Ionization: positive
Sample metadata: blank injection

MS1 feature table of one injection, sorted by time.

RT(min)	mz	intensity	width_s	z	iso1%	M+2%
10.32	159.076	7.8e3	20	-	-	-
10.36	118.092	2.0e4	18	-	-	-
10.36	212.105	1.6e4	101	-	-	-
10.36	266.232	1.0e4	28	-	-	-
10.36	70.066	9.7e3	30	-	-	-
10.36	284.294	9.6e3	38	-	-	-
10.36	210.087	8.1e3	17	-	-	-
10.36	261.130	7.8e3	30	-	-	-
10.36	219.089	7.6e3	17	-	-	-
10.36	122.547	7.0e3	42	-	-	-
10.40	121.076	1.1e4	37	-	-	-
10.40	111.081	8.1e3	26	-	-	-
10.40	124.039	6.9e3	22	-	-	-
10.43	135.076	1.1e5	28	-	-	-
10.43	118.082	2.5e4	77	-	-	-
10.43	249.961	1.2e4	263	-	-	-
10.43	98.060	9.6e3	36	-	-	-
10.43	133.097	7.3e3	15	-	-	-
10.46	99.056	7.1e4	110	-	-	-
10.46	180.159	1.0e4	131	-	-	-
10.46	365.206	9.4e3	10	-	-	-
10.50	118.091	2.1e4	61	-	-	-
10.50	139.075	1.4e4	29	-	-	-
10.50	373.024	9.2e3	30	-	-	-
10.50	139.095	8.2e3	14	-	-	-
10.50	134.060	7.8e3	28	-	-	-
10.53	123.081	1.2e4	23	-	-	-
10.53	182.154	9.8e3	71	-	-	-
10.57	118.123	4.4e4	212	-	-	-
10.57	164.920	1.2e4	31	-	-	-
10.57	194.129	9.3e3	26	-	-	-
10.57	120.972	8.6e3	16	-	-	-
10.60	142.938	1.9e4	41	-	-	-
10.60	183.965	1.8e4	28	-	-	-
10.60	89.060	1.7e4	171	-	-	-
10.60	260.001	1.5e4	31	-	-	-
10.60	244.023	1.2e4	22	-	-	-
10.60	181.048	1.0e4	27	-	-	-
10.60	225.123	9.2e3	14	-	-	-
10.63	118.083	2.2e4	33	-	-	-
